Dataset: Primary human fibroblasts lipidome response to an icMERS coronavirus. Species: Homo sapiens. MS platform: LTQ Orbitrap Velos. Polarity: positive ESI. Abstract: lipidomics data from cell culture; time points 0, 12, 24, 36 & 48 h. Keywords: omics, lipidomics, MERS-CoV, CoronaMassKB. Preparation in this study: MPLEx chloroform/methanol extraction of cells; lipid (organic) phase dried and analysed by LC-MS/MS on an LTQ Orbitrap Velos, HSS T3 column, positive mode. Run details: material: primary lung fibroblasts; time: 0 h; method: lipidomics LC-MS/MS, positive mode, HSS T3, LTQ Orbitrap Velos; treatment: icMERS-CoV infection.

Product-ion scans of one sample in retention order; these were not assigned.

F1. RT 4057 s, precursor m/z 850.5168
184.010 <77>
538.615 <2>
551.640 <3>
564.668 <2>
666.805 <7>
667.773 <12>
709.758 <6>
790.708 <82>
791.778 <100>
792.860 <3>
794.845 <4>
807.796 <2>
831.965 <4>
832.835 <9>
833.830 <2>

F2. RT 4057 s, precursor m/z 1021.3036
184.073 <10>
268.300 <5>
269.303 <3>
296.331 <2>
329.959 <5>
330.961 <13>
388.032 <3>
389.032 <5>
390.034 <11>
496.545 <93>
497.549 <91>
524.576 <89>
525.580 <100>
820.584 <4>
855.740 <2>

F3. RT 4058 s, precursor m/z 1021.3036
390.150 <5>
496.708 <86>
497.770 <90>
524.656 <99>
525.702 <100>
526.479 <3>
612.844 <3>
613.741 <3>
711.850 <3>
838.806 <3>
936.646 <3>
961.716 <11>
962.790 <9>
1003.168 <3>
1003.949 <2>

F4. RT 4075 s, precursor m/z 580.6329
125.112 <3>
139.156 <3>
153.161 <3>
271.269 <4>
272.275 <17>
296.353 <10>
300.316 <32>
324.365 <15>
325.370 <4>
328.402 <25>
342.370 <14>
534.757 <3>
548.744 <4>
561.751 <6>
562.723 <54>
563.677 <100>

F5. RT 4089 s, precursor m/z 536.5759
268.314 <4>
270.323 <2>
280.175 <4>
281.006 <14>
282.176 <4>
299.051 <6>
300.187 <2>
338.377 <2>
352.397 <3>
478.328 <3>
500.550 <3>
503.115 <24>
504.264 <7>
518.990 <100>
519.879 <34>

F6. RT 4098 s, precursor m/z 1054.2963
149.045 <83>
221.084 <87>
222.085 <21>
225.043 <57>
239.095 <40>
281.051 <68>
282.052 <31>
285.009 <40>
299.062 <69>
300.062 <23>
341.017 <48>
342.018 <23>
344.976 <18>
355.070 <100>
356.070 <54>
359.029 <54>
360.029 <19>
415.036 <25>

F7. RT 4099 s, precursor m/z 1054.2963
147.066 <10>
149.045 <61>
167.055 <10>
207.033 <9>
221.084 <81>
225.043 <53>
239.095 <29>
266.999 <12>
281.051 <70>
285.010 <36>
299.062 <66>
341.018 <49>
344.977 <16>
355.070 <100>
359.029 <50>
400.984 <14>
415.037 <33>
429.089 <12>

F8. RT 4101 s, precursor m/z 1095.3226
491.500 <17>
492.411 <13>
506.343 <13>
519.438 <14>
603.755 <13>
656.794 <17>
736.857 <11>
1024.191 <12>
1034.307 <29>
1035.296 <17>
1036.094 <19>
1036.940 <18>
1038.065 <31>
1050.159 <28>
1051.996 <11>
1066.925 <16>
1078.204 <100>
1079.084 <61>

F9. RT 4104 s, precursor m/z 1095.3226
490.520 <55>
491.502 <24>
492.421 <27>
603.644 <14>
771.830 <20>
811.110 <19>
886.883 <14>
911.944 <14>
949.127 <24>
977.299 <16>
996.357 <12>
1008.320 <18>
1034.279 <17>
1035.726 <59>
1051.860 <13>
1059.062 <20>
1077.051 <98>
1078.105 <100>

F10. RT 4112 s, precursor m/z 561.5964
123.061 <12>
137.030 <9>
165.085 <19>
193.173 <9>
267.273 <9>
295.253 <9>
309.350 <13>
323.370 <12>
337.408 <11>
351.392 <11>
365.387 <13>
393.480 <12>
407.454 <9>
477.527 <13>
505.598 <14>
534.748 <21>
543.664 <100>
544.615 <9>

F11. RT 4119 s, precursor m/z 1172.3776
251.152 <98>
252.159 <24>
281.073 <22>
355.098 <37>
369.200 <40>
429.294 <25>
430.294 <23>
434.469 <22>
504.165 <25>
551.916 <21>
579.722 <21>
780.104 <24>
920.784 <100>
921.819 <36>
981.153 <20>
1096.343 <19>
1155.421 <70>
1156.315 <54>

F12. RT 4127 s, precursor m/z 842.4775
101.937 <2>
184.073 <100>
185.078 <8>
195.889 <3>
305.108 <2>
406.703 <2>
421.162 <2>
421.392 <3>
440.421 <2>
500.333 <2>
521.203 <3>
559.456 <2>
582.077 <2>
837.644 <2>

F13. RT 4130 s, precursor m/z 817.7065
183.988 <100>
184.988 <24>
185.997 <8>
550.599 <3>
759.752 <2>
798.995 <3>
799.809 <29>

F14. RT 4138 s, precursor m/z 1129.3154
149.045 <87>
221.084 <100>
225.043 <80>
239.095 <41>
281.051 <72>
282.052 <20>
285.010 <48>
299.062 <68>
300.062 <20>
341.018 <60>
342.018 <22>
355.070 <88>
356.070 <38>
357.067 <30>
359.029 <71>
360.030 <22>
361.027 <21>
415.038 <20>

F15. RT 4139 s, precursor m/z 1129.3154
149.045 <81>
221.084 <100>
222.085 <19>
225.043 <74>
239.095 <39>
281.051 <73>
282.052 <20>
285.010 <43>
299.062 <65>
300.062 <20>
341.018 <74>
342.018 <23>
355.070 <89>
356.071 <43>
359.029 <67>
360.030 <26>
400.986 <21>
415.037 <26>

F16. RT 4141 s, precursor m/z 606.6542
284.342 <100>
298.344 <9>
300.363 <4>
312.389 <8>
588.795 <11>
589.745 <5>

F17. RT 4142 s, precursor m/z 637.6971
123.990 <1>
127.828 <2>
181.814 <2>
189.067 <1>
218.244 <2>
259.206 <9>
300.327 <5>
301.328 <3>
360.868 <2>
454.304 <2>
465.782 <2>
508.585 <1>
567.623 <3>
578.301 <5>
591.627 <3>
600.529 <2>
637.704 <100>

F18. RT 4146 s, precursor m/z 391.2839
71.088 <9>
113.047 <26>
148.960 <100>
166.955 <26>
260.989 <16>
279.135 <94>
373.337 <4>

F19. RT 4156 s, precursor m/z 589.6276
137.073 <4>
151.144 <15>
165.132 <5>
193.134 <9>
253.289 <5>
309.333 <4>
323.326 <5>
337.420 <5>
463.677 <10>
487.539 <5>
491.653 <5>
505.594 <11>
519.669 <8>
531.557 <5>
533.764 <8>
543.745 <7>
553.856 <5>
571.715 <100>

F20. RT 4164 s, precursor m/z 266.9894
123.102 <21>
139.124 <11>
153.060 <7>
169.030 <23>
175.192 <4>
180.131 <6>
203.185 <6>
207.025 <7>
209.126 <17>
211.199 <7>
221.181 <21>
222.175 <6>
222.946 <4>
225.277 <11>
231.239 <26>
239.204 <11>
249.209 <100>
250.043 <5>

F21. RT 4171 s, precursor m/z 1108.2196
552.753 <26>
553.773 <86>
554.740 <100>
555.718 <50>
556.694 <8>

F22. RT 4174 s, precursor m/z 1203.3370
266.939 <7>
280.980 <44>
281.974 <17>
299.005 <13>
325.024 <21>
340.997 <37>
342.002 <20>
354.988 <78>
356.093 <32>
359.039 <9>
415.124 <11>
429.089 <100>
430.073 <56>
503.048 <32>
504.180 <24>
650.787 <41>
651.767 <36>
1185.329 <9>

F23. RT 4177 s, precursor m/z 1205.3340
280.992 <31>
281.987 <24>
341.108 <23>
355.121 <62>
356.095 <36>
357.141 <43>
429.118 <100>
430.112 <82>
431.063 <62>
432.146 <25>
503.095 <34>
504.131 <27>
505.180 <28>
506.191 <23>
652.788 <31>
653.880 <28>
1187.137 <23>
1188.116 <42>

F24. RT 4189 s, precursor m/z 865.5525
183.953 <4>
340.046 <16>
347.403 <2>
473.540 <75>
491.499 <100>
492.369 <3>
552.707 <16>
681.787 <8>
682.750 <3>
780.624 <3>
804.673 <5>
805.668 <73>
806.668 <48>
807.717 <23>
809.690 <4>
846.819 <10>
847.900 <13>
848.742 <7>

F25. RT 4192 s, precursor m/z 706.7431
97.101 <3>
109.101 <5>
123.117 <4>
184.073 <100>
185.077 <2>
575.591 <3>
632.710 <4>
674.682 <3>
688.730 <3>
706.752 <30>

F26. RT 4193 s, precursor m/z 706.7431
167.109 <2>
184.029 <6>
191.105 <2>
575.795 <2>
632.856 <3>
648.773 <4>
653.755 <13>
671.797 <100>
674.662 <3>
688.796 <13>
689.776 <32>

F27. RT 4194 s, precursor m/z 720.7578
184.073 <100>

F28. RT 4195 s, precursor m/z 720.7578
183.965 <36>
255.272 <7>
269.238 <8>
283.262 <9>
297.320 <7>
311.360 <9>
325.357 <9>
339.392 <6>
353.325 <7>
367.296 <10>
381.409 <10>
451.549 <6>
465.474 <7>
521.583 <6>
685.820 <45>
701.894 <8>
702.991 <56>
703.812 <100>

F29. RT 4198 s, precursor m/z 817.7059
183.962 <100>
184.980 <23>
185.971 <8>
798.842 <3>
799.787 <26>

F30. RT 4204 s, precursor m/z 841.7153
183.956 <100>
756.678 <2>
781.889 <7>
782.764 <13>
783.733 <36>
785.810 <3>
794.636 <3>
823.155 <5>
823.850 <48>

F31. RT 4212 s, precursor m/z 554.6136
535.888 <100>
536.879 <5>

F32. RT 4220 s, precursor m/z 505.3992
151.179 <9>
165.202 <5>
235.244 <8>
269.319 <7>
403.406 <6>
421.700 <7>
431.279 <7>
435.710 <5>
443.161 <8>
445.405 <18>
447.396 <17>
461.456 <8>
486.662 <13>
487.525 <100>
488.596 <13>
489.386 <6>
496.834 <12>
497.733 <7>

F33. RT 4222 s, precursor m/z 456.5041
239.006 <3>
283.320 <2>
300.326 <25>
301.329 <100>
302.333 <87>
328.356 <3>
329.361 <18>
330.364 <22>

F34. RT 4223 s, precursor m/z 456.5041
300.330 <25>
301.333 <100>
302.339 <89>
330.358 <19>
398.263 <2>
414.338 <2>
426.676 <4>
427.420 <4>
438.358 <9>
439.314 <8>

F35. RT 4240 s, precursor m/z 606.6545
294.354 <9>
298.277 <30>
300.309 <30>
322.331 <8>
354.397 <27>
355.426 <9>
546.657 <9>
551.493 <8>
587.767 <11>
588.805 <100>
589.736 <42>

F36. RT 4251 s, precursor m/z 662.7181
284.327 <55>
312.390 <4>
326.374 <3>
340.399 <100>
644.821 <8>
645.854 <11>

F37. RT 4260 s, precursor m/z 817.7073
184.017 <100>
185.008 <21>
186.018 <6>
560.714 <4>
581.855 <3>
799.081 <4>
799.868 <28>

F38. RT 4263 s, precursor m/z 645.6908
165.108 <10>
267.315 <8>
351.410 <9>
379.453 <11>
407.501 <9>
435.501 <8>
449.691 <11>
463.501 <12>
491.694 <13>
505.655 <10>
519.604 <11>
547.656 <8>
561.678 <11>
575.741 <10>
589.732 <11>
607.774 <12>
618.774 <14>
627.773 <100>

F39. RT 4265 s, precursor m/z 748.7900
183.979 <100>
364.372 <3>
607.726 <4>
655.810 <3>
675.012 <4>
690.886 <5>
695.828 <14>
712.704 <4>
713.837 <94>
730.074 <3>
730.905 <14>
731.906 <28>

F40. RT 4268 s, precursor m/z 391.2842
71.011 <11>
113.035 <25>
148.947 <100>
166.960 <22>
261.005 <12>
279.138 <88>

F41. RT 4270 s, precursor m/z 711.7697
132.138 <15>
580.639 <100>
581.643 <23>

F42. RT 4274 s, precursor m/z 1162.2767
581.090 <70>
581.868 <100>
582.681 <48>

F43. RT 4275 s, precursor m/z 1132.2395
296.331 <8>
297.335 <4>
324.363 <2>
535.601 <2>
552.608 <93>
553.612 <92>
554.614 <10>
563.633 <2>
580.639 <88>
581.643 <100>
582.646 <12>

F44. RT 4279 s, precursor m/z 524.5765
268.283 <32>
269.307 <4>
272.287 <4>
296.333 <41>
506.618 <100>
507.592 <34>

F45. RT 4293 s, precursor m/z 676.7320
321.323 <6>
340.422 <100>
341.394 <7>
630.825 <4>
647.001 <5>
648.857 <5>
658.847 <35>
659.759 <15>

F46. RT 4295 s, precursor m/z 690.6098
95.085 <3>
97.101 <3>
109.102 <3>
111.117 <2>
123.117 <3>
184.074 <4>
284.295 <6>
312.326 <97>
340.357 <100>
354.376 <3>
368.389 <6>
673.726 <2>

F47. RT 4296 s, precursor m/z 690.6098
284.319 <4>
312.326 <89>
340.349 <100>
354.400 <4>
369.446 <11>
370.387 <23>
371.397 <15>
549.604 <2>
630.983 <2>
632.721 <2>
654.638 <3>
655.823 <3>
671.845 <5>
672.828 <22>
673.802 <28>

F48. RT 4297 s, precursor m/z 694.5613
325.214 <100>
326.217 <21>
369.352 <5>
694.562 <90>

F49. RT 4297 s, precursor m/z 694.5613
325.260 <100>
326.250 <25>

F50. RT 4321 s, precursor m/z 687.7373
165.095 <11>
365.398 <8>
390.412 <11>
407.454 <11>
421.508 <10>
435.436 <12>
449.502 <9>
463.557 <8>
477.694 <15>
505.711 <11>
519.603 <8>
533.678 <10>
575.581 <9>
617.720 <10>
631.767 <8>
660.820 <31>
669.800 <100>
670.760 <8>

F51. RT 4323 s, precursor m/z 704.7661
184.002 <17>
207.172 <2>
284.336 <12>
453.267 <4>
579.578 <11>
591.843 <2>
616.664 <2>
628.758 <2>
644.921 <4>
646.822 <6>
658.890 <3>
668.826 <7>
669.931 <15>
672.916 <4>
676.016 <2>
676.898 <2>
686.780 <43>
687.948 <100>

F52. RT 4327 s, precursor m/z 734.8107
169.103 <3>
183.165 <2>
184.072 <10>
197.201 <2>
370.450 <4>
536.761 <5>
646.879 <3>
716.130 <4>
717.025 <20>
717.870 <100>

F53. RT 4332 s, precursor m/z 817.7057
183.997 <100>
185.051 <22>
185.975 <8>
581.839 <5>
781.996 <3>
799.763 <39>

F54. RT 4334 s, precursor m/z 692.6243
148.171 <18>
184.073 <87>
201.965 <30>
320.907 <17>
326.769 <20>
352.392 <34>
354.374 <31>
356.388 <100>
384.418 <41>
404.278 <20>
411.786 <17>
418.925 <18>
431.919 <19>
437.369 <21>
449.265 <19>
449.361 <19>
503.674 <17>
592.763 <19>

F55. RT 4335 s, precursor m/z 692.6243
300.367 <2>
328.404 <3>
369.423 <14>
370.369 <45>
384.451 <3>
562.842 <4>
632.728 <3>
646.916 <3>
660.805 <3>
662.847 <2>
674.685 <18>
675.799 <100>

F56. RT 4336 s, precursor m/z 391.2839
71.058 <11>
113.071 <27>
148.961 <100>
166.966 <22>
261.046 <13>
279.148 <92>
373.289 <5>

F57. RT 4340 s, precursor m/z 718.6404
184.073 <10>
340.357 <100>

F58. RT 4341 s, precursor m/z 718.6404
184.060 <2>
340.401 <100>
369.405 <18>
370.395 <40>
371.387 <26>
577.658 <5>
699.831 <2>
700.896 <4>
701.757 <12>

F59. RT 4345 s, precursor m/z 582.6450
563.813 <100>
564.800 <32>

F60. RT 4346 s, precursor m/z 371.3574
147.101 <33>
162.162 <33>
190.243 <29>
204.255 <27>
230.236 <22>
234.284 <42>
235.245 <24>
244.248 <49>
245.192 <46>
258.260 <24>
259.287 <100>
260.257 <33>
268.305 <30>
275.251 <26>
287.341 <23>
288.268 <39>
353.432 <58>
355.133 <80>

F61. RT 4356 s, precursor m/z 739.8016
132.138 <13>
608.671 <100>
609.674 <20>

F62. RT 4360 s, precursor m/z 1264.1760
507.398 <22>
609.920 <19>
637.565 <37>
638.727 <26>
652.714 <58>
653.665 <52>
666.770 <19>
670.762 <21>
980.265 <29>
1008.875 <36>
1009.779 <22>
1202.417 <41>
1204.372 <34>
1206.452 <21>
1233.943 <56>
1245.430 <39>
1246.433 <100>
1247.709 <43>

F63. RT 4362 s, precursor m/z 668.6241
150.180 <3>
283.328 <7>
312.325 <4>
353.735 <3>
369.447 <39>
370.432 <100>
371.449 <61>
397.487 <3>
492.515 <3>
521.613 <5>
523.713 <5>
550.618 <3>
592.669 <3>
605.743 <3>
610.545 <2>
632.926 <2>
650.706 <26>
651.837 <20>

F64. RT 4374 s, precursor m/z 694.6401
184.053 <10>
311.294 <5>
325.285 <5>
326.284 <5>
327.348 <14>
369.409 <31>
370.394 <100>
371.433 <59>
471.525 <4>
570.736 <6>
571.658 <6>
582.601 <4>
590.716 <5>
634.694 <6>
636.590 <8>
638.838 <4>
676.650 <52>
677.787 <66>

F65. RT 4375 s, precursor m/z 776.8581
155.058 <2>
169.160 <3>
183.203 <3>
184.026 <4>
195.124 <2>
197.197 <3>
211.172 <2>
370.410 <5>
392.344 <5>
758.094 <6>
759.070 <25>
759.915 <100>

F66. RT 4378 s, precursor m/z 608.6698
296.377 <22>
352.483 <30>
590.793 <100>
591.762 <16>

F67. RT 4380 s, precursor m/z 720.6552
184.073 <100>
296.294 <3>
300.325 <2>
338.378 <5>
351.229 <4>
356.389 <5>
590.623 <6>
608.634 <8>

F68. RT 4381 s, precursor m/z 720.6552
184.008 <15>
243.265 <2>
300.320 <3>
352.366 <4>
353.277 <5>
356.431 <10>
369.351 <53>
370.362 <100>
371.385 <62>
396.443 <3>
579.669 <4>
590.750 <13>
591.700 <2>
608.748 <14>
660.578 <3>
690.308 <3>
702.701 <19>
703.818 <39>

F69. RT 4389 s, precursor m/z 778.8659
169.202 <3>
387.400 <4>
408.483 <4>
507.557 <4>
521.601 <3>
637.819 <2>
654.731 <48>
655.738 <19>
718.933 <2>
743.799 <15>
760.038 <7>
761.048 <27>
761.946 <100>

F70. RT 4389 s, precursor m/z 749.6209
95.085 <3>
109.101 <3>
125.000 <4>
135.117 <2>
147.117 <5>
149.133 <3>
161.132 <4>
175.147 <2>
184.073 <100>
185.077 <13>
369.351 <5>
381.276 <27>
749.619 <9>

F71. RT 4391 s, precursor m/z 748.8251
183.946 <100>
185.065 <2>
300.374 <3>
364.356 <7>
381.295 <83>
385.366 <3>
510.497 <3>
607.731 <4>
624.681 <4>
713.885 <2>
714.966 <2>
730.872 <26>
731.851 <51>

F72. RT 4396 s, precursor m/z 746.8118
184.073 <100>
605.549 <5>
746.806 <17>

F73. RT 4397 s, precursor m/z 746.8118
183.988 <87>
185.074 <4>
480.725 <5>
552.822 <3>
564.872 <18>
604.761 <3>
605.685 <100>
686.729 <4>
688.837 <6>
703.047 <3>
705.111 <5>
710.814 <4>
711.982 <5>
715.093 <3>
718.077 <7>
728.885 <53>
729.937 <47>
730.958 <3>

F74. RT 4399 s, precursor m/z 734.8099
183.975 <57>
185.031 <3>
186.057 <3>
356.402 <16>
478.189 <2>
536.857 <3>
552.683 <3>
564.765 <2>
580.741 <8>
610.820 <3>
646.863 <3>
676.286 <3>
676.922 <2>
688.968 <5>
699.718 <2>
702.844 <4>
716.864 <28>
717.863 <100>
